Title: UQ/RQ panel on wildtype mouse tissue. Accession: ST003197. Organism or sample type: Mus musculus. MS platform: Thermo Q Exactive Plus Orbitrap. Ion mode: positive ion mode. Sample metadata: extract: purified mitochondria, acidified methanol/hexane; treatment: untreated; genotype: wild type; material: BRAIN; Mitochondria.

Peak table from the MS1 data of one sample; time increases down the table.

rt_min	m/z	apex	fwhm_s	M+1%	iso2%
5.11	786.605	3.3e4	9	-	-
5.11	855.717	3.1e4	8	-	-
5.11	948.751	2.7e4	4	-	-
5.12	807.572	4.6e4	78	-	-
5.13	991.741	6.3e4	4	-	-
5.13	815.685	6.2e4	7	45	-
5.13	914.741	5.8e4	4	74	-
5.13	992.731	4.4e4	4	-	-
5.13	919.699	3.7e4	6	-	-
5.14	686.528	6.8e4	4	63	77
5.14	896.738	5.6e4	15	-	-
5.14	807.564	4.4e4	6	-	-
5.14	793.558	4.2e4	8	-	-
5.14	706.673	2.8e4	19	-	-
5.15	606.618	1.2e5	7	45	-
5.15	750.541	6.8e4	5	-	-
5.15	778.574	6.2e4	63	-	-
5.15	775.590	4.3e4	3	-	-
5.15	822.624	4.1e4	12	-	-
5.15	678.676	3.2e4	18	-	-
5.16	698.561	8.2e4	3	-	-
5.16	723.522	5.5e4	16	-	-
5.16	922.775	4.2e4	4	-	-
5.16	789.634	2.8e4	3	-	-
5.17	705.503	1.1e5	6	60	22
5.17	884.718	8.9e4	10	-	-
5.17	786.617	3.9e4	6	65	-
5.18	867.678	1.3e5	4	57	-
5.18	838.670	6.9e4	4	65	-
5.18	889.658	6.0e4	5	54	-
5.18	942.760	4.3e4	10	-	-
5.18	755.690	2.9e4	7	-	-
5.18	641.588	2.9e4	14	-	-
5.19	916.702	5.4e4	7	-	-
5.19	688.642	4.8e4	5	65	-
5.19	841.700	3.9e4	14	-	-
5.19	780.700	3.3e4	10	67	-
5.19	832.680	3.0e4	7	-	-
5.20	644.629	1.1e5	4	-	-
5.20	893.714	7.4e4	10	72	-
5.20	928.744	6.8e4	22	-	-
5.20	645.641	5.1e4	5	-	-
5.20	902.724	5.1e4	9	-	-
5.20	862.768	4.4e4	4	-	-
5.20	827.718	4.4e4	5	-	-
5.20	669.537	3.9e4	4	-	-
5.20	852.683	3.1e4	16	-	-
5.20	915.757	3.0e4	6	-	-
5.20	750.709	3.0e4	7	-	-
5.22	958.758	9.6e4	5	54	-
5.22	959.756	6.2e4	7	-	-
5.22	888.778	5.1e4	7	-	-
5.22	919.723	4.2e4	14	-	-
5.22	853.742	3.8e4	14	-	-
5.22	854.733	3.4e4	4	-	-
5.22	774.578	3.0e4	10	-	-
5.23	914.775	4.4e4	13	-	-
5.23	750.726	3.2e4	19	-	-
5.23	920.712	3.2e4	4	85	-
5.23	963.703	2.8e4	4	-	-
5.24	881.651	5.2e4	4	-	-
5.24	929.748	4.9e4	9	-	-
5.24	913.739	4.7e4	15	-	-
5.24	642.502	2.9e4	6	-	-
5.24	713.649	2.7e4	15	-	-
5.25	941.742	7.4e4	6	-	-
5.25	848.626	3.0e4	28	-	-
5.27	966.754	7.1e4	4	-	-
5.27	820.732	3.5e4	6	-	-
5.27	969.743	3.4e4	9	-	-
5.27	723.510	3.2e4	15	56	-
5.27	812.495	2.7e4	5	-	-
5.28	666.679	6.1e4	4	44	-
5.28	658.612	6.0e4	7	66	-
5.28	992.753	4.1e4	7	-	-
5.28	732.545	3.9e4	13	59	-
5.28	601.444	3.4e4	16	-	-
5.28	993.786	2.7e4	4	-	-
5.29	937.748	8.7e4	11	72	-
5.29	947.730	3.4e4	20	-	-
5.29	975.731	2.8e4	13	-	-
5.29	689.515	2.7e4	15	-	-
5.30	794.698	1.0e5	6	61	-
5.30	800.670	7.8e4	28	43	-
5.30	970.757	6.9e4	9	71	-
5.30	808.710	2.7e4	15	-	-
5.31	932.796	1.0e5	10	-	-
5.31	620.631	9.0e4	5	40	-
5.31	843.686	3.6e4	4	-	-
5.31	789.623	3.4e4	15	-	-
5.31	899.748	3.2e4	4	-	-
5.31	929.718	3.1e4	4	-	-
5.31	778.718	2.8e4	25	55	-
5.32	617.587	9.9e4	13	-	-
5.32	768.674	9.4e4	6	67	-
5.32	885.722	7.8e4	14	75	-
5.32	972.771	7.5e4	8	63	32
5.32	773.627	7.4e4	4	-	-
5.32	813.711	6.7e4	17	-	-
5.32	881.786	6.3e4	6	-	-
